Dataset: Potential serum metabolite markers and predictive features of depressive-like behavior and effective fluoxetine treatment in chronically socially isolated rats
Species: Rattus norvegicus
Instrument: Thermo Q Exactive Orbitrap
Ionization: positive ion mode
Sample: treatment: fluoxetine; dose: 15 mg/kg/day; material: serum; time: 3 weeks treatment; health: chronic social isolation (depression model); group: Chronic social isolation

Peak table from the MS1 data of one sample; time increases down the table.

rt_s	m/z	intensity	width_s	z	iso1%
279	151.1227	5.1e5	23	1	8
279	312.1294	3.5e5	16	1	13
279	150.1275	2.3e5	16	-	-
279	245.0914	2.0e5	33	1	16
279	134.0541	2.0e5	20	-	-
279	138.1275	1.5e5	20	-	-
279	180.0877	1.4e5	20	-	-
279	163.1227	1.1e5	16	-	-
279	268.1033	1.0e5	13	-	-
279	317.1852	9.8e4	20	-	-
279	134.0667	8.4e4	23	-	-
279	157.0758	8.1e4	23	-	-
279	117.0571	3.9e4	26	-	-
279	194.0922	3.2e4	26	-	-
282	175.0863	1.2e6	23	1	11
282	248.0693	1.0e6	23	1	7
282	151.0864	8.8e5	23	1	7
282	708.1406	6.6e5	20	1	31
282	478.1052	5.2e5	23	1	21
282	118.0649	3.5e5	26	1	8
282	231.0429	3.1e5	23	1	7
282	106.0650	2.6e5	23	1	8
282	461.0786	2.0e5	23	1	19
282	135.0570	1.0e5	17	-	-
282	691.1134	8.2e4	20	-	-
282	83.0801	5.7e4	36	-	-
282	364.0954	5.2e4	20	-	-
282	71.0127	3.9e4	133	-	-
282	221.1280	3.8e4	36	-	-
282	209.1379	3.2e4	50	-	-
282	230.2113	3.1e4	26	-	-
282	116.0493	3.1e4	20	-	-
285	146.9801	7.9e5	248	-	-
285	406.3516	3.5e5	17	1	32
285	134.0547	2.4e5	20	-	-
285	297.1008	2.2e5	26	1	16
285	136.0391	2.2e5	20	-	-
285	154.0495	9.3e4	26	-	-
285	369.0853	8.9e4	13	-	-
285	131.0450	8.8e4	13	-	-
285	133.0521	7.2e4	26	-	-
285	234.0060	7.0e4	20	-	-
285	115.1228	5.4e4	20	-	-
285	251.0324	3.4e4	17	-	-
285	330.1651	3.2e4	17	-	-
285	71.0604	3.1e4	132	-	-
285	92.0368	2.6e4	30	-	-
285	277.1359	2.0e4	16	-	-
285	124.0872	1.8e4	53	-	-
289	121.0395	5.7e5	13	-	-
289	306.2630	5.0e5	17	1	18
289	209.0724	2.8e5	20	1	16
289	184.0966	1.4e5	20	-	-
289	316.2838	9.1e4	13	-	-
289	713.0945	4.6e4	23	-	-
289	372.3465	3.8e4	30	-	-
289	199.1440	3.8e4	27	-	-
289	215.9956	2.8e4	23	-	-
289	483.0600	2.6e4	20	-	-
289	136.0214	2.4e4	113	-	-
289	285.3339	2.0e4	20	-	-
289	97.0759	1.9e4	30	-	-
289	197.0683	1.9e4	26	-	-
292	137.0456	2.0e5	13	-	-
292	140.0472	6.4e4	13	-	-
292	156.0415	4.0e4	33	-	-
295	308.1168	2.3e5	20	-	-
295	280.1536	1.7e5	17	-	-
295	214.0164	9.1e4	30	-	-
295	125.1071	5.7e4	33	-	-
295	176.1643	5.7e4	17	-	-
295	378.3205	5.0e4	17	-	-
295	345.1219	3.6e4	23	-	-
295	279.0970	2.5e4	13	-	-
295	175.1309	2.3e4	43	-	-
295	377.2078	2.0e4	13	-	-
295	405.1835	1.8e4	17	-	-
295	129.0696	1.7e4	27	-	-
299	144.1381	1.3e6	17	1	8
299	288.2526	3.9e5	13	1	15
299	225.1229	2.1e5	20	-	-
299	585.2698	1.0e5	17	1	34
299	243.1334	8.3e4	17	-	-
299	301.1386	7.8e4	20	-	-
299	278.1050	2.4e4	20	-	-
302	219.1740	8.7e5	17	1	16
302	194.0657	5.8e5	23	1	6
302	177.0391	5.7e5	23	1	6
302	291.0486	2.0e5	20	-	-
302	325.0846	1.8e5	30	1	16
302	129.0180	1.3e5	23	-	-
302	199.0211	1.2e5	20	-	-
302	340.2507	1.1e5	17	-	-
302	564.0638	7.1e4	17	-	-
302	141.0181	5.7e4	23	-	-
302	113.0232	4.3e4	17	-	-
302	296.0041	4.3e4	13	-	-
302	145.1010	3.5e4	13	-	-
302	111.0075	3.0e4	23	-	-
302	423.2740	2.1e4	26	-	-
